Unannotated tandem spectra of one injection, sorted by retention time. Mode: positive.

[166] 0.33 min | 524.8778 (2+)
intense (>40%) at m/z 80.949, 104.993, 128.954, 186.996, 244.954.
moderate (10-40%) at m/z 162.951, 220.910.
faint (<10%) at m/z 181.420, 189.149, 195.825, 197.370, 214.920, 256.330, 268.999, 375.235.

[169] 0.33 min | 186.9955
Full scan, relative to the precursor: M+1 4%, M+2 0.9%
intense (>40%) at m/z 104.993.

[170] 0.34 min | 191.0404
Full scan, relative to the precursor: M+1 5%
intense (>40%) at m/z 191.040.
moderate (10-40%) at m/z 173.030.
faint (<10%) at m/z 62.983, 167.055.

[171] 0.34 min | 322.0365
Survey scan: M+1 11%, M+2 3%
intense (>40%) at m/z 158.030.
faint (<10%) at m/z 80.949.

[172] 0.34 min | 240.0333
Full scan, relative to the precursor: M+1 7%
intense (>40%) at m/z 158.030.
faint (<10%) at m/z 80.949, 82.946.

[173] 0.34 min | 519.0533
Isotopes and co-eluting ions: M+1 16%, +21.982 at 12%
intense (>40%) at m/z 191.040.
moderate (10-40%) at m/z 96.922, 128.954, 144.927, 231.034, 295.026.
faint (<10%) at m/z 62.983, 65.066, 98.920, 123.115, 137.865, 402.189.

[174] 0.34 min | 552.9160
intense (>40%) at m/z 104.993, 128.954, 246.951.
moderate (10-40%) at m/z 82.946, 96.923, 114.018, 164.948, 186.996, 191.041, 268.998, 376.697, 403.947, 419.198.

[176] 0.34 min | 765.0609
intense (>40%) at m/z 80.949, 128.954, 191.042, 295.025, 497.298.
moderate (10-40%) at m/z 75.057, 78.873, 104.993, 173.218.

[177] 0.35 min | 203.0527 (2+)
intense (>40%) at m/z 62.983, 203.053.
faint (<10%) at m/z 80.949, 120.967.

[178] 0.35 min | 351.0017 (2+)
intense (>40%) at m/z 104.993, 186.995.
moderate (10-40%) at m/z 128.954.

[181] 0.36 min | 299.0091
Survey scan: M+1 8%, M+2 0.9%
intense (>40%) at m/z 135.003.
faint (<10%) at m/z 104.993.

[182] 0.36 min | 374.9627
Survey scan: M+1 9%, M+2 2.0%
intense (>40%) at m/z 128.954.

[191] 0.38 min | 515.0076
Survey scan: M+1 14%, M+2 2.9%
intense (>40%) at m/z 104.993, 186.995.
moderate (10-40%) at m/z 128.954, 268.998.

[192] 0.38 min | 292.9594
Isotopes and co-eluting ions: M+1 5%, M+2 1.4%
intense (>40%) at m/z 128.954.

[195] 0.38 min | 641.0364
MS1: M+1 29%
intense (>40%) at m/z 62.983, 104.993, 128.954, 186.995, 226.987, 268.998.
moderate (10-40%) at m/z 102.132, 144.985, 260.873, 635.201.

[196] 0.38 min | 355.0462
intense (>40%) at m/z 191.040.
moderate (10-40%) at m/z 62.983, 91.058, 128.954, 191.077, 285.009.
faint (<10%) at m/z 130.958, 178.899, 202.977, 231.034, 333.897.

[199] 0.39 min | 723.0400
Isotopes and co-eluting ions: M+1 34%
intense (>40%) at m/z 62.983, 128.954, 226.987, 268.999.
moderate (10-40%) at m/z 57.899, 104.993, 186.996, 324.081, 346.172, 351.856.

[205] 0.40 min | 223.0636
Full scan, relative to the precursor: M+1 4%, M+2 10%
intense (>40%) at m/z 80.949, 82.946, 223.064.
moderate (10-40%) at m/z 104.993, 207.032.
faint (<10%) at m/z 62.983, 79.871, 85.008, 91.058, 116.947, 164.921, 208.772.

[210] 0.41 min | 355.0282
intense (>40%) at m/z 191.040, 191.077.
moderate (10-40%) at m/z 91.058, 128.954, 285.010.
faint (<10%) at m/z 173.899, 324.277.

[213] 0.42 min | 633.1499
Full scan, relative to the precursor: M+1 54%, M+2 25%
intense (>40%) at m/z 104.993, 128.954, 186.995, 581.750, 633.148.
moderate (10-40%) at m/z 113.054, 125.028, 186.928, 431.328, 502.927, 540.517, 581.624.

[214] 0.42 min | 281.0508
intense (>40%) at m/z 80.949, 165.200, 178.971, 186.818, 192.061, 212.972, 266.996.

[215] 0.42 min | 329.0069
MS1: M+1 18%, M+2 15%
intense (>40%) at m/z 104.993.
moderate (10-40%) at m/z 128.954, 247.003.
faint (<10%) at m/z 78.956, 82.945.

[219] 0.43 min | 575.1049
intense (>40%) at m/z 104.993, 128.954, 186.995, 246.951, 247.004.
moderate (10-40%) at m/z 51.073, 73.068, 168.986, 269.000, 284.348, 562.625.

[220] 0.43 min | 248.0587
intense (>40%) at m/z 104.993, 225.043.
moderate (10-40%) at m/z 70.059, 82.946, 105.996.

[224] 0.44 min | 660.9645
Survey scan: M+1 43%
intense (>40%) at m/z 59.313, 69.150, 81.235, 85.493, 107.233, 124.379, 128.954, 182.713, 397.352, 570.046.

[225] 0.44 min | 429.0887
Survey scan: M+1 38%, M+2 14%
intense (>40%) at m/z 64.902, 66.883, 91.058, 175.840, 251.994, 336.269, 355.653.

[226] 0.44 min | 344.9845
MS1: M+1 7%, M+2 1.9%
intense (>40%) at m/z 104.993.
moderate (10-40%) at m/z 262.981.
faint (<10%) at m/z 70.068, 74.054, 128.954, 183.908, 306.705.

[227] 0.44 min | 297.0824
intense (>40%) at m/z 283.030.
moderate (10-40%) at m/z 59.978, 71.041, 91.004, 91.058, 210.100, 225.042.

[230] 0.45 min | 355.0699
intense (>40%) at m/z 91.058, 191.040, 191.076, 285.010.
moderate (10-40%) at m/z 50.945, 128.953, 226.827, 334.120.

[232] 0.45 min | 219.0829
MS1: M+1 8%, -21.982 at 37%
intense (>40%) at m/z 159.050, 219.082.
moderate (10-40%) at m/z 78.956, 86.994, 90.917, 116.987, 177.061.

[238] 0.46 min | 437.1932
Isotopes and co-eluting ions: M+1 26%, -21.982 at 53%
intense (>40%) at m/z 437.193.
faint (<10%) at m/z 303.121.

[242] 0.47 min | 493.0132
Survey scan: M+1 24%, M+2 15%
intense (>40%) at m/z 104.993, 247.005.
moderate (10-40%) at m/z 82.945, 128.954, 153.116, 186.996, 319.069, 329.005.
faint (<10%) at m/z 60.917, 62.976, 91.125, 124.110, 170.972.

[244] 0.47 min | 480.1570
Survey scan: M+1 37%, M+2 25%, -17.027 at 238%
intense (>40%) at m/z 74.982, 91.058, 131.121, 147.970, 185.955, 248.789, 344.365, 374.907, 405.732, 430.079, 438.050, 465.231.

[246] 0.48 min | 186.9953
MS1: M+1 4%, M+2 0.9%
intense (>40%) at m/z 104.993.

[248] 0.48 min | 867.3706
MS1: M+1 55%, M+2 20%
intense (>40%) at m/z 453.168.
faint (<10%) at m/z 128.954, 453.105.

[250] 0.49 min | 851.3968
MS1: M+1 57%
intense (>40%) at m/z 437.193.

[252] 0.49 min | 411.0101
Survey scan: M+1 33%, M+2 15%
intense (>40%) at m/z 104.993, 247.005.
moderate (10-40%) at m/z 128.954, 186.996.
faint (<10%) at m/z 296.689.

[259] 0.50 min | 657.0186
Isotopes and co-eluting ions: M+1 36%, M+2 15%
intense (>40%) at m/z 104.993, 128.954, 247.004, 329.006, 345.221.
moderate (10-40%) at m/z 180.041.

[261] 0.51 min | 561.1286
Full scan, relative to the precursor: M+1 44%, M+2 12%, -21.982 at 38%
intense (>40%) at m/z 53.950, 64.024, 92.858, 143.180, 145.869, 295.153.

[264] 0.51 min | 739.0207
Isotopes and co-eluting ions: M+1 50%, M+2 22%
intense (>40%) at m/z 80.871, 104.993, 268.050, 329.006, 356.327, 626.705, 654.302.

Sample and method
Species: Homo sapiens
Mass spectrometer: Thermo Scientific Q Exactive Orbitrap
Method: lipidomics positive mode
Time: run-in start (before transplantation)
Material: cerebrospinal fluid
Treatment: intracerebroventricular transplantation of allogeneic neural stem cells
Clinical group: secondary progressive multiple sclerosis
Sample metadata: time group: START
Project: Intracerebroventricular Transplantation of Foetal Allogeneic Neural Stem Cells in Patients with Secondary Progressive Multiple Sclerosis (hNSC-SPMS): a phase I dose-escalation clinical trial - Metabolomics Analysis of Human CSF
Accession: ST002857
